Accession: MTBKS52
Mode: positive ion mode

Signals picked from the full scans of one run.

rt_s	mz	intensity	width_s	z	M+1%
3	145.934	2.7e1	4	-	-
4	186.951	3.3e1	5	-	-
5	143.963	2.2e1	4	-	-
6	130.964	4.4e1	5	-	-
7	142.959	1.4e1	4	-	-
8	195.916	1.0e1	4	-	-
8	145.929	2.7e1	5	-	-
10	115.972	9.7e0	5	-	-
11	142.960	1.2e1	5	-	-
12	117.934	2.7e1	10	-	-
12	112.956	1.5e1	9	-	-
12	258.884	1.3e1	4	-	-
13	114.965	1.3e1	3	-	-
14	145.928	1.9e1	5	-	-
14	107.947	9.1e0	5	-	-
17	115.963	1.4e1	3	-	-
17	113.962	4.8e1	13	-	-
17	128.953	4.7e1	9	-	-
18	186.958	3.4e1	15	-	-
18	143.954	2.2e1	5	-	-
19	107.952	1.0e1	8	-	-
20	112.958	1.4e1	8	-	-
21	114.970	9.1e0	4	-	-
24	117.935	2.8e1	22	-	-
25	135.947	1.1e1	8	-	-
28	145.931	3.3e1	8	-	-
28	143.956	2.3e1	4	-	-
28	112.955	1.6e1	6	-	-
33	135.942	1.3e1	5	-	-
34	157.999	1.0e1	6	-	-
35	143.955	2.2e1	3	-	-
36	142.959	1.1e1	5	-	-
37	107.949	1.0e1	3	-	-
39	145.930	3.2e1	8	-	-
39	186.956	2.5e1	5	-	-
39	117.938	2.0e1	6	-	-
41	146.165	6.0e1	5	-	-
42	129.019	1.8e1	2	-	-
42	412.921	6.6e1	3	-	-
42	610.876	4.8e1	3	-	-
42	475.771	3.8e1	2	-	-
42	450.901	3.7e1	4	-	-
42	297.942	3.4e1	3	-	-
43	481.850	5.9e1	3	1	50
43	613.865	5.4e1	3	-	-
43	301.896	5.4e1	4	-	-
43	498.907	4.0e1	3	-	-
43	785.820	3.3e1	3	-	-
43	152.037	2.7e1	4	-	-
43	900.782	2.6e1	3	-	-
43	133.000	2.4e1	3	-	-
43	872.783	2.4e1	3	-	-
43	727.848	2.2e1	3	-	-
43	398.836	2.0e1	2	-	-
43	538.864	1.6e1	3	-	-
43	296.943	5.4e1	4	-	-
43	263.934	4.5e1	3	-	-
43	100.023	4.4e1	4	-	-
43	443.880	3.4e1	4	-	-
43	222.903	3.3e1	3	-	-
43	870.825	3.1e1	4	-	-
43	758.823	2.8e1	4	-	-
43	115.990	2.5e1	4	-	-
43	153.034	2.3e1	4	-	-
43	224.903	2.2e1	4	-	-
43	367.872	2.2e1	3	-	-
43	105.004	2.0e1	4	-	-
43	110.316	1.7e1	3	-	-
44	416.864	5.3e1	4	-	-
44	327.896	5.1e1	4	-	-
44	300.899	5.0e1	2	-	-
44	285.895	4.1e1	4	-	-
44	614.864	3.8e1	3	-	-
44	123.039	2.5e1	4	-	-
44	110.262	1.6e1	4	-	-
44	215.915	6.7e1	4	-	-
47	636.653	5.9e1	4	-	-
48	876.521	6.4e1	2	-	-
51	258.108	6.6e1	4	-	-
51	131.055	3.0e1	3	-	-
52	118.087	2.0e1	3	-	-
53	203.051	4.7e1	5	-	-
54	249.035	6.5e1	4	-	-
55	161.093	5.8e1	4	-	-
56	696.217	4.2e1	2	-	-
56	351.070	2.9e1	4	-	-
56	1920.559	2.1e1	2	-	-
56	217.128	6.3e1	2	-	-
56	109.026	3.2e1	3	-	-
56	115.040	1.7e1	4	-	-
57	396.034	6.6e1	11	-	-
57	322.083	5.3e1	4	-	-
57	134.047	5.0e1	4	-	-
57	708.216	4.6e1	3	-	-
57	247.039	3.3e1	7	-	-
58	455.012	6.2e1	6	-	-
58	553.053	5.3e1	3	-	-
58	798.136	4.5e1	3	-	-
58	837.136	4.5e1	4	-	-
58	799.127	3.1e1	6	-	-
59	210.937	4.6e1	4	-	-
59	897.066	3.5e1	5	-	-
59	435.010	1.4e1	4	-	-
60	277.028	5.8e1	2	-	-
60	382.655	1.4e1	5	-	-
60	995.054	1.3e1	3	-	-
61	174.889	2.6e1	5	-	-
61	554.951	2.6e1	3	-	-
61	306.006	1.3e1	4	-	-
61	530.059	1.2e1	3	-	-
62	275.989	3.5e1	3	-	-
62	837.117	1.9e1	3	-	-
62	145.045	1.1e1	4	-	-
63	495.011	3.4e1	13	-	-
63	499.117	2.0e1	4	-	-
63	501.033	1.9e1	3	-	-
64	368.001	1.3e1	4	-	-
65	133.064	2.2e1	4	-	-
65	321.962	2.0e1	6	-	-
66	138.057	1.8e1	4	-	-
66	113.964	1.6e1	9	-	-
66	114.970	1.1e1	5	-	-
67	130.049	3.5e1	14	-	-
68	169.015	2.8e1	8	-	-
68	247.044	2.0e1	3	-	-
68	280.950	1.6e1	5	-	-
70	275.991	2.8e1	10	-	-
70	138.053	1.2e1	4	-	-
70	157.009	1.4e1	7	-	-
71	114.974	8.8e0	3	-	-
72	362.993	3.2e1	5	-	-
72	133.064	1.4e1	4	-	-
72	130.963	1.3e1	5	-	-
73	113.969	1.4e1	6	-	-
74	138.059	1.2e1	6	-	-
75	277.106	2.9e1	7	-	-
75	128.949	2.3e1	4	-	-
75	202.953	1.2e1	7	-	-
76	148.061	2.9e1	6	-	-
76	230.989	1.0e1	5	-	-
76	133.059	1.6e1	6	-	-
76	157.015	1.0e1	5	-	-
77	281.058	8.2e0	4	-	-
79	350.078	3.4e1	2	-	-
79	136.059	3.6e1	5	-	-
79	127.038	1.1e1	7	-	-
80	124.040	3.3e1	4	-	-
82	130.965	2.2e1	9	-	-
82	261.062	1.0e1	5	-	-
83	158.962	2.3e1	14	-	-
83	343.941	8.9e0	2	-	-
84	246.988	3.2e1	6	-	-
84	469.948	1.1e1	4	-	-
85	175.026	3.1e1	4	-	-
85	417.963	1.3e1	7	-	-
85	395.005	9.1e0	5	-	-
86	104.052	3.8e1	6	-	-
86	269.971	3.2e1	7	-	-
86	307.080	2.6e1	10	-	-
87	130.051	2.2e1	6	-	-
88	130.969	2.0e1	7	-	-
88	452.986	1.3e1	7	-	-
88	589.074	1.0e1	4	-	-
89	227.010	3.2e1	8	-	-
90	158.959	3.7e1	8	-	-
90	113.964	2.3e1	26	-	-
90	201.955	2.3e1	5	-	-
90	264.967	1.3e1	4	-	-
90	113.022	3.1e1	5	-	-
90	335.936	2.6e1	5	-	-
90	143.035	2.4e1	6	-	-
90	125.020	1.9e1	6	-	-
90	118.087	9.1e0	7	-	-
91	222.060	3.0e1	4	-	-
91	589.061	1.5e1	5	-	-
91	344.923	9.1e0	5	-	-
92	683.929	1.3e1	3	-	-
92	347.979	1.2e1	5	-	-
93	111.008	5.1e1	9	-	-
93	263.963	4.5e1	2	-	-
93	157.012	4.3e1	4	-	-
93	215.014	4.2e1	6	-	-
93	439.988	3.3e1	4	-	-
93	147.030	2.8e1	6	-	-
93	440.979	5.1e1	5	-	-
93	215.018	4.7e1	5	-	-
94	230.987	4.8e1	7	-	-
94	492.901	1.0e1	8	-	-
94	248.029	2.1e1	5	-	-
95	201.956	3.3e1	3	-	-
95	348.071	2.1e1	6	-	-
95	140.003	1.6e1	3	-	-
97	143.956	1.8e1	14	-	-
97	131.052	1.0e1	5	-	-
98	158.962	3.9e1	7	-	-
99	229.158	1.9e1	3	-	-
99	166.073	9.6e0	4	-	-
100	337.589	2.5e1	6	-	-
101	673.193	2.3e1	7	-	-
101	211.965	1.9e1	4	-	-
101	322.084	1.1e1	5	-	-
102	130.050	6.6e1	15	-	-
102	673.163	2.1e1	4	-	-
102	256.962	1.5e1	4	-	-
102	158.959	4.1e1	3	-	-
103	143.953	1.8e1	4	-	-
103	544.134	1.7e1	3	-	-
103	415.086	1.0e1	3	-	-
104	111.013	1.1e1	5	-	-
104	127.038	1.7e1	8	-	-
104	256.132	1.7e1	4	-	-
106	117.934	1.1e1	9	-	-
106	152.072	1.1e1	4	-	-
106	115.037	8.8e0	6	-	-
107	121.064	2.5e1	6	-	-
107	111.009	8.9e0	6	-	-
108	645.170	2.8e1	3	-	-
108	391.021	1.4e1	4	-	-
109	696.084	3.5e1	3	-	-
109	152.050	1.0e1	3	-	-
109	635.191	9.1e0	4	-	-
109	117.938	1.5e1	5	-	-
110	229.158	3.6e1	3	-	-
112	130.049	4.7e1	4	-	-
112	616.167	1.4e1	4	-	-
113	666.062	5.6e1	3	-	-
113	538.133	4.4e1	3	-	-
113	298.569	2.8e1	3	-	-
113	219.135	3.0e1	3	-	-
114	355.077	4.7e1	5	-	-
114	189.955	4.2e1	3	1	20
114	290.974	2.9e1	3	-	-
114	159.028	1.0e1	4	-	-
114	143.116	9.1e0	3	-	-
115	241.154	4.5e1	7	-	-
115	229.155	3.6e1	7	-	-
115	115.967	1.1e1	7	-	-
115	158.005	9.1e0	5	-	-
115	128.951	3.5e1	16	-	-
115	145.010	1.1e1	7	-	-
116	186.958	1.1e1	5	-	-
116	130.966	2.4e1	3	-	-
116	281.057	1.0e1	4	-	-
117	186.953	1.0e1	4	-	-
118	133.105	3.9e1	4	-	-
118	121.064	1.6e1	4	-	-
121	311.122	2.0e1	4	-	-
121	143.959	1.2e1	4	-	-
121	375.219	1.0e1	4	-	-
122	364.075	1.0e1	3	-	-
122	116.066	1.3e1	4	-	-
123	284.102	6.6e1	3	-	-
123	288.205	2.9e1	4	-	-
125	241.160	2.2e1	7	-	-
126	128.952	3.7e1	6	-	-
127	113.963	3.9e1	24	-	-
128	288.203	1.1e1	5	-	-
128	291.090	2.5e1	3	-	-
131	478.108	2.7e1	3	-	-
132	141.959	4.5e1	8	-	-
133	139.018	9.1e0	5	-	-
134	150.055	6.6e1	3	-	-
134	111.020	1.6e1	5	-	-
134	189.126	1.0e1	3	-	-
134	182.080	1.0e1	4	-	-
134	269.115	2.8e1	3	-	-
134	307.078	1.7e1	5	-	-
135	115.967	1.2e1	3	-	-
135	291.085	2.3e1	2	-	-
135	145.050	1.2e1	3	-	-
136	160.075	5.3e1	3	-	-
136	158.003	1.4e1	6	-	-
138	538.122	6.2e1	5	-	-
139	114.969	1.6e1	7	-	-
139	310.175	1.4e1	5	-	-
140	189.124	5.6e1	3	-	-
140	128.950	3.8e1	11	-	-
140	145.928	1.6e1	8	-	-
144	143.959	1.2e1	3	-	-
144	376.162	9.2e0	4	-	-
145	215.140	1.5e1	8	-	-
145	336.038	9.1e0	2	-	-
146	305.123	4.2e1	4	-	-
146	186.957	2.8e1	12	-	-
146	179.048	1.4e1	5	-	-
146	130.966	4.6e1	54	-	-
146	121.084	1.1e1	3	-	-
147	111.019	1.7e1	9	-	-
147	169.045	2.6e1	3	-	-
148	138.055	1.4e1	3	-	-
148	247.128	6.4e1	3	-	-
149	113.964	5.6e1	35	-	-
151	189.957	4.6e1	3	-	-
153	149.058	2.9e1	3	-	-
153	131.050	5.2e1	3	-	-
154	362.165	1.0e1	3	-	-
155	112.956	1.2e1	3	-	-
155	137.061	4.4e1	5	-	-
156	137.058	5.1e1	3	-	-
157	186.957	2.2e1	4	-	-
157	117.936	1.0e1	6	-	-
157	156.975	9.1e0	5	-	-
158	295.129	1.4e1	3	-	-
159	141.960	4.1e1	22	-	-
159	370.001	3.5e1	3	-	-
160	217.106	4.5e1	3	-	-
160	155.029	1.9e1	3	-	-
160	157.131	1.4e1	2	-	-
160	143.957	1.1e1	3	-	-
160	139.027	8.8e0	5	-	-
161	281.154	6.2e1	3	-	-
161	141.955	3.1e1	5	-	-
161	112.015	1.0e1	3	-	-
162	184.097	1.6e1	4	-	-
164	173.129	2.3e1	3	-	-
164	114.973	1.1e1	8	-	-
164	132.099	9.1e0	5	-	-
164	201.125	1.8e1	3	-	-
165	111.018	2.1e1	5	-	-
165	145.934	1.8e1	3	-	-
166	331.200	9.1e0	4	-	-
167	158.002	1.1e1	3	-	-
167	156.967	9.1e0	5	-	-
168	186.960	2.2e1	4	-	-
168	258.884	8.2e0	3	-	-
170	111.018	1.5e1	5	-	-
170	141.957	3.5e1	5	-	-
171	111.979	1.2e1	5	-	-
172	132.099	2.1e1	3	-	-
173	115.963	9.7e0	8	-	-
174	157.080	1.5e1	4	-	-
175	157.998	9.1e0	4	-	-
175	112.956	1.2e1	5	-	-
176	247.129	2.6e1	3	-	-
176	360.212	1.8e1	4	1	38
177	135.101	3.5e1	3	-	-
177	168.068	1.8e1	3	-	-
179	186.959	2.7e1	5	-	-
179	158.001	1.6e1	6	-	-
180	112.959	1.3e1	4	-	-
181	130.966	4.1e1	7	-	-
181	111.980	1.1e1	9	-	-
182	239.147	4.4e1	2	-	-
183	136.060	2.2e1	3	-	-
184	145.928	1.1e1	6	-	-
186	111.020	2.9e1	10	-	-
187	127.034	1.0e1	4	-	-
187	112.951	9.1e0	3	-	-
188	229.156	6.0e1	7	-	-
188	115.963	1.5e1	7	-	-
188	157.085	4.9e1	4	-	-
188	265.152	3.5e1	3	-	-
189	130.967	4.2e1	5	-	-
190	114.969	1.7e1	6	-	-
191	111.016	1.9e1	5	-	-
192	230.169	9.1e0	4	-	-
194	376.174	2.4e1	3	-	-
194	110.016	9.1e0	5	-	-
194	307.170	5.9e1	4	-	-
194	186.955	2.5e1	8	-	-
194	169.977	9.1e0	6	-	-
196	743.198	1.0e1	4	-	-
197	128.952	5.0e1	64	-	-
198	141.959	3.7e1	18	-	-
199	171.059	1.7e1	3	-	-
200	110.017	1.0e1	5	-	-
200	186.955	3.1e1	13	-	-
201	283.168	4.3e1	2	-	-
202	263.141	2.5e1	3	-	-
202	158.003	1.5e1	4	-	-
202	169.973	9.6e0	4	-	-
203	581.156	1.4e1	3	-	-
203	743.213	1.3e1	4	-	-
204	599.154	2.0e1	4	-	-
204	115.965	1.6e1	8	-	-
204	145.927	1.1e1	5	-	-
205	114.971	1.9e1	7	-	-
205	145.932	1.6e1	6	-	-
207	339.106	1.7e1	4	-	-
207	111.984	1.0e1	5	-	-
207	147.043	3.2e1	4	-	-
207	193.081	9.1e0	3	-	-
208	130.966	4.9e1	57	-	-
209	143.957	1.0e1	4	-	-
209	141.961	3.4e1	12	-	-
210	112.957	1.5e1	3	-	-
211	111.980	1.0e1	5	-	-
212	112.961	1.3e1	6	-	-
214	347.131	5.8e1	2	-	-
214	117.090	2.2e1	3	-	-
214	117.932	9.1e0	4	-	-
214	438.188	3.1e1	3	-	-
214	127.076	2.0e1	5	-	-
215	186.959	3.0e1	6	-	-
215	111.019	3.0e1	50	-	-
215	112.014	1.1e1	3	-	-
215	145.931	1.4e1	7	-	-
217	327.195	2.2e1	3	-	-
218	436.173	3.0e1	9	-	-
218	130.157	1.3e1	3	-	-
